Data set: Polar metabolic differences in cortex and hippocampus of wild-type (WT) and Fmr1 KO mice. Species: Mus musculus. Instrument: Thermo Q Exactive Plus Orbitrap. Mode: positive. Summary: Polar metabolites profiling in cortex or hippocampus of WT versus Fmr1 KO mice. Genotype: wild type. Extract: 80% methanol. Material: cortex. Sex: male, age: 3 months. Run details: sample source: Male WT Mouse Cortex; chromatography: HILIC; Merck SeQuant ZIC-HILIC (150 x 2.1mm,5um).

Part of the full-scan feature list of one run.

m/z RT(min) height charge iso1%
194.085 2.84 6.9e5 - -
123.055 2.91 3.0e8 - -
171.149 2.91 7.1e6 1 12
74.097 2.91 2.2e6 - -
144.982 2.93 1.2e7 - -
158.096 2.93 8.8e6 1 10
155.154 2.93 6.8e6 1 11
146.980 2.93 5.2e6 - -
215.154 2.93 4.1e6 1 15
157.079 2.93 3.7e6 1 11
111.092 2.93 3.3e6 - -
114.066 2.93 2.8e6 1 5
530.529 2.93 1.8e6 1 40
103.956 2.93 1.3e6 - -
264.268 2.93 1.1e6 - -
86.097 2.93 1.0e6 - -
139.123 2.93 1.0e6 1 8
172.112 2.93 9.1e5 - -
183.185 2.93 8.5e5 - -
105.954 2.93 8.0e5 - -
194.084 2.93 7.3e5 - -
136.062 2.93 6.9e5 - -
74.097 2.96 6.7e6 - -
199.180 2.96 2.7e6 1 13
123.061 2.96 2.2e6 - -
185.111 2.96 2.0e6 1 9
113.108 2.96 1.6e6 - -
123.062 2.96 1.5e6 - -
279.093 2.96 1.1e6 - -
123.048 2.96 7.1e5 - -
158.096 2.98 4.8e6 1 18
144.982 2.98 3.5e6 - -
123.051 2.98 3.1e6 - -
123.041 2.98 1.1e6 - -
123.070 2.98 8.2e5 1 17
80.050 3.00 2.6e6 1 7
96.045 3.00 7.4e5 - -
123.055 3.05 4.0e8 1 0
124.059 3.05 2.7e7 1 3
123.059 3.10 2.4e6 - -
246.170 3.10 1.8e6 1 15
136.039 3.10 7.3e5 - -
153.066 3.12 1.6e6 - -
158.154 3.12 7.2e5 - -
104.071 3.15 9.9e5 - -
88.076 3.20 3.6e6 - -
104.071 3.27 1.1e6 - -
250.093 3.29 1.5e6 1 13
88.076 3.32 3.3e6 - -
98.985 3.32 1.1e6 - -
113.108 3.34 1.7e6 - -
144.982 3.39 1.7e6 - -
116.071 3.41 7.5e5 1 6
88.076 3.49 3.4e6 - -
158.096 3.51 3.0e6 - -
215.154 3.51 1.4e6 1 14
111.092 3.51 1.3e6 - -
104.107 3.51 1.2e6 - -
530.529 3.51 7.0e5 1 39
146.980 3.54 1.8e6 - -
113.108 3.66 1.6e6 - -
171.149 3.70 6.9e6 - -
144.982 3.73 1.8e7 - -
146.980 3.73 8.1e6 - -
74.097 3.73 4.3e6 - -
88.076 3.73 3.3e6 - -
103.956 3.73 1.7e6 - -
159.100 3.73 7.9e5 - -
172.112 3.73 7.6e5 - -
104.071 3.82 8.8e5 - -
232.154 3.87 8.1e6 1 12
74.097 3.87 5.7e6 - -
271.074 3.87 1.7e6 1 13
150.055 3.87 1.1e6 - -
139.123 3.87 8.9e5 - -
171.149 3.90 7.0e6 - -
157.079 3.90 3.8e6 1 7
215.154 3.90 2.9e6 - -
155.154 3.90 2.7e6 1 12
146.980 3.90 1.9e6 - -
185.111 3.90 1.6e6 - -
279.093 3.90 6.6e5 - -
178.123 3.94 7.5e6 - -
168.065 3.94 8.1e5 - -
98.985 4.02 9.6e5 - -
104.107 4.04 3.9e6 - -
155.154 4.04 3.6e6 - -
215.154 4.04 3.2e6 - -
157.079 4.04 3.1e6 1 6
111.092 4.04 2.2e6 1 9
185.111 4.04 1.7e6 - -
86.097 4.04 1.0e6 - -
144.982 4.04 9.4e5 - -
268.092 4.09 2.1e6 - -
88.076 4.11 2.9e6 - -
113.108 4.11 2.1e6 - -
294.100 4.11 7.8e5 - -
268.104 4.14 3.4e8 1 10
269.101 4.14 4.3e6 - -
272.096 4.14 1.3e6 2 29
479.191 4.16 2.1e6 1 24
119.035 4.16 6.8e5 - -
144.982 4.21 8.5e5 - -
489.212 4.21 7.7e5 1 24
157.079 4.26 2.1e6 - -
185.111 4.26 7.7e5 - -
222.116 4.28 8.9e5 1 10
178.123 4.30 1.1e7 1 13
372.077 4.30 8.3e5 - -
114.066 4.33 3.6e6 - -
144.982 4.35 2.0e6 - -
146.980 4.35 1.1e6 - -
136.062 4.45 4.0e7 1 5
141.066 4.45 7.4e5 - -
160.006 4.47 1.2e6 1 6
137.059 4.47 7.6e5 - -
74.097 4.52 6.6e6 1 5
171.149 4.52 5.2e6 - -
144.982 4.52 3.4e6 - -
120.081 4.52 2.6e6 - -
137.065 4.52 2.0e6 - -
146.980 4.52 1.6e6 - -
86.097 4.52 8.4e5 - -
220.118 4.54 2.5e7 1 10
113.108 4.54 2.2e6 - -
98.985 4.54 1.1e6 - -
202.107 4.57 1.3e6 - -
218.139 4.62 1.3e7 1 11
242.100 4.64 1.2e6 1 11
121.084 4.66 9.3e5 - -
137.046 4.66 6.9e5 - -
114.066 4.69 3.5e7 1 4
166.072 4.69 8.6e5 1 7
241.154 4.78 5.7e6 1 14
137.046 4.81 2.5e6 - -
157.079 4.81 1.7e6 - -
229.155 4.81 1.7e6 1 11
158.118 4.81 1.6e6 1 8
155.154 4.81 1.5e6 - -
213.098 4.81 1.5e6 - -
215.154 4.81 1.0e6 - -
144.982 4.81 1.0e6 - -
185.111 4.81 6.7e5 1 12
118.065 4.83 7.1e5 1 8
120.081 4.86 2.5e7 1 9
166.086 4.86 2.3e7 1 10
234.077 4.86 3.1e6 1 9
103.055 4.86 2.2e6 1 9
212.095 4.88 1.9e7 - -
113.035 4.88 2.8e6 - -
214.091 4.88 8.4e5 - -
158.096 4.91 3.1e6 1 12
155.154 4.91 1.5e6 - -
111.092 4.91 1.4e6 - -
98.985 4.91 1.1e6 - -
137.046 4.93 4.2e7 - -
171.113 4.93 2.0e6 - -
159.028 4.93 2.0e6 - -
250.051 4.93 1.0e6 1 10
112.051 4.95 1.2e6 - -
141.066 4.98 4.9e6 1 7
88.076 4.98 3.6e6 - -
74.097 4.98 3.5e6 - -
113.108 4.98 2.4e6 - -
158.081 4.98 1.2e6 - -
180.032 5.00 3.2e6 1 6
95.061 5.00 1.3e6 1 6
138.043 5.00 1.2e6 - -
86.097 5.03 9.7e5 - -
215.154 5.03 9.1e5 - -
104.071 5.05 1.8e6 - -
137.046 5.07 1.5e8 1 4
144.982 5.10 4.6e6 - -
113.108 5.10 2.3e6 - -
123.055 5.10 2.2e6 - -
146.980 5.10 2.2e6 - -
138.043 5.12 2.4e6 - -
86.097 5.12 1.7e6 - -
148.097 5.12 1.4e6 1 10
171.149 5.15 4.6e6 - -
157.079 5.15 4.2e6 - -
74.097 5.15 3.1e6 - -
137.041 5.15 1.2e6 - -
185.111 5.15 1.2e6 - -
112.051 5.17 2.7e6 1 6
113.108 5.17 2.3e6 - -
114.066 5.17 2.0e6 - -
137.046 5.19 1.9e8 1 6
138.043 5.19 2.8e6 1 6
144.102 5.19 2.3e6 - -
182.104 5.19 2.2e6 1 8
119.035 5.19 7.5e5 - -
104.071 5.22 1.4e6 - -
85.029 5.22 7.9e5 - -
148.097 5.24 1.7e6 - -
159.028 5.27 8.7e6 1 6
262.165 5.27 3.3e6 1 14
295.066 5.27 1.8e6 1 13
175.002 5.27 1.8e6 1 7
144.982 5.29 4.6e6 - -
171.149 5.29 4.2e6 - -
86.097 5.29 4.1e6 - -
146.980 5.29 2.3e6 - -
268.140 5.29 8.9e5 1 15
132.102 5.31 8.9e6 1 7
144.102 5.36 3.5e6 1 8
85.029 5.41 1.3e6 - -
86.097 5.43 3.3e6 - -
74.097 5.46 3.6e6 - -
427.108 5.46 1.1e6 1 18
88.076 5.48 2.4e6 - -
204.115 5.48 1.3e6 - -
114.066 5.48 1.1e6 - -
98.985 5.48 1.0e6 - -
204.133 5.50 1.3e6 1 9
171.149 5.53 5.1e6 - -
85.029 5.53 1.7e6 1 5
150.058 5.53 1.3e6 - -
145.049 5.53 7.5e5 - -
204.123 5.55 1.8e8 1 10
137.046 5.55 5.0e7 - -
155.154 5.55 4.5e6 1 10
111.092 5.55 4.2e6 1 6
104.107 5.55 4.1e6 - -
157.079 5.55 4.0e6 - -
144.982 5.55 2.7e6 - -
146.980 5.55 1.1e6 - -
145.049 5.60 7.3e5 - -
171.149 5.62 4.4e6 - -
162.076 5.62 3.3e6 1 7
138.043 5.62 1.6e6 - -
123.055 5.65 1.5e6 - -
137.040 5.65 7.2e5 - -
86.097 5.67 4.7e6 1 7
215.154 5.67 2.6e6 - -
185.111 5.67 1.8e6 - -
104.053 5.69 1.3e6 - -
84.045 5.69 1.2e6 - -
219.097 5.72 1.4e6 1 11
559.150 5.74 7.9e6 1 24
138.043 5.74 2.7e6 1 6
239.106 5.74 2.6e6 1 9
537.168 5.74 2.5e6 1 23
137.051 5.74 1.4e6 1 15
137.050 5.74 1.0e6 - -
575.124 5.74 9.3e5 - -
123.055 5.77 2.1e6 - -
104.071 5.77 1.1e6 - -
110.035 5.77 7.3e5 - -
137.046 5.79 1.8e8 1 6
118.086 5.79 5.7e7 1 0
269.088 5.79 1.9e7 1 11
150.058 5.79 1.8e7 - -
119.090 5.79 3.3e6 1 7
248.149 5.79 2.7e6 - -
307.044 5.81 4.5e6 1 12
314.146 5.81 9.0e5 1 18
212.095 5.84 1.5e7 - -
133.032 5.84 7.8e6 1 5
104.053 5.84 2.6e6 1 5
152.054 5.84 9.3e5 - -
151.062 5.86 1.1e6 1 9
113.108 5.89 2.6e6 - -
112.051 5.89 1.5e6 - -
291.070 5.91 7.1e6 1 10
158.096 5.91 2.5e6 1 13
213.098 5.91 1.2e6 - -
188.071 5.96 6.9e6 1 12
205.097 5.96 3.7e6 - -
189.087 5.98 7.3e6 1 8
130.050 5.98 5.0e6 - -
144.982 5.98 4.9e6 - -
171.149 5.98 4.8e6 - -
215.154 5.98 3.7e6 - -
155.154 5.98 3.6e6 - -
157.079 5.98 3.3e6 - -
111.092 5.98 3.1e6 1 4
146.980 5.98 2.1e6 - -
185.111 5.98 1.8e6 - -
139.123 5.98 1.5e6 - -
211.069 5.98 6.9e5 - -
172.060 6.01 1.7e6 1 8
84.045 6.01 1.5e6 - -
512.173 6.03 1.0e6 1 21
138.055 6.05 2.6e7 1 7
201.087 6.05 3.5e6 - -
245.161 6.10 9.8e5 1 11
282.119 6.15 3.2e6 1 12
144.982 6.15 1.1e6 - -
130.159 6.17 1.1e6 1 10
266.074 6.20 1.6e6 1 10
171.149 6.22 3.9e6 - -
112.051 6.25 2.7e7 1 4
487.178 6.25 1.1e7 1 19
244.093 6.27 8.0e6 1 10
88.076 6.27 3.3e6 - -
113.000 6.27 2.6e6 - -
214.091 6.27 7.0e5 - -
224.128 6.29 2.0e6 - -
187.037 6.29 1.4e6 - -
224.113 6.29 1.3e6 1 12
144.982 6.29 1.0e6 - -
209.018 6.29 6.7e5 - -
157.061 6.32 2.2e6 1 7
130.086 6.42 2.6e6 - -
148.097 6.42 1.1e6 - -
74.097 6.44 3.7e6 - -
104.071 6.44 3.0e6 1 5
113.108 6.44 2.5e6 - -
157.079 6.44 2.0e6 1 8
155.154 6.44 1.3e6 - -
215.154 6.44 1.1e6 - -
185.111 6.44 8.9e5 - -
72.081 6.49 4.9e6 - -
204.087 6.49 1.2e6 1 8
130.086 6.54 3.6e6 1 7
244.079 6.54 1.7e6 1 9
72.081 6.56 5.8e6 1 5
170.092 6.56 3.3e6 1 8
84.081 6.56 8.8e5 1 6
113.108 6.59 2.5e6 - -
149.023 6.59 1.1e6 - -
118.086 6.61 1.6e7 - -
72.081 6.61 5.9e6 1 5
116.071 6.63 2.9e7 - -
152.057 6.63 5.0e6 - -
166.072 6.68 1.5e6 1 7
116.071 6.73 6.0e7 - -
70.066 6.75 4.5e6 - -
155.154 6.75 1.8e6 1 10
162.112 6.75 1.3e6 - -
215.154 6.75 8.9e5 1 10
189.073 6.75 7.3e5 1 7
182.081 6.78 1.6e6 - -
116.066 6.78 6.6e5 - -
152.057 6.80 9.2e6 1 6
241.154 6.83 5.4e6 1 12
117.074 6.83 4.9e6 - -
198.089 6.85 7.8e6 1 6
284.099 6.85 5.3e6 1 11
322.054 6.85 2.4e6 1 11
113.108 6.85 2.3e6 - -
160.097 6.85 6.9e5 - -
117.074 6.87 5.5e6 1 3
306.081 6.87 4.4e6 1 11
116.071 6.90 9.8e7 1 0
70.066 6.90 6.2e6 1 7
136.076 6.92 3.2e6 - -
74.097 6.95 3.1e6 - -
91.055 6.97 8.7e5 1 11
231.170 7.02 2.3e6 1 14
111.092 7.02 1.3e6 - -
147.044 7.02 9.9e5 - -
165.054 7.04 3.8e6 1 13
229.155 7.04 2.2e6 1 13
123.044 7.04 2.0e6 1 9
234.077 7.04 1.2e6 - -
182.081 7.07 1.1e7 1 10
136.076 7.07 4.9e6 1 9
171.149 7.07 4.0e6 - -
143.081 7.07 1.8e6 - -
119.049 7.07 1.2e6 - -
250.051 7.07 7.8e5 - -
162.112 7.09 2.4e8 1 9
74.097 7.09 3.0e6 - -
91.055 7.09 1.0e6 - -
161.092 7.09 9.9e5 - -
146.081 7.11 2.6e6 1 7
190.144 7.14 9.0e5 1 12
215.154 7.16 1.5e6 1 15
104.071 7.16 1.3e6 - -
185.111 7.16 7.8e5 - -
88.076 7.19 3.1e6 1 6
146.165 7.19 1.2e6 - -
162.112 7.21 3.7e8 1 8
147.121 7.23 4.6e6 - -
146.118 7.26 6.6e7 1 6
160.133 7.26 8.3e6 1 8
162.119 7.26 2.9e6 - -
162.107 7.26 2.8e6 - -
162.106 7.26 2.6e6 - -
385.128 7.26 2.5e6 1 17
162.103 7.26 1.4e6 - -
102.092 7.26 1.3e6 - -
163.110 7.26 1.3e6 - -
162.091 7.26 7.6e5 - -
87.045 7.26 7.4e5 - -
157.080 7.28 2.2e6 - -
197.090 7.28 6.7e5 - -
175.108 7.35 4.5e6 1 8
74.097 7.38 3.9e6 - -
144.982 7.38 3.3e6 - -
155.154 7.38 3.2e6 1 10
104.107 7.38 3.1e6 - -
111.092 7.38 2.5e6 - -
215.154 7.38 1.9e6 - -
185.111 7.38 1.7e6 - -
146.980 7.38 1.5e6 - -
86.097 7.38 1.1e6 - -
166.053 7.40 8.2e5 - -
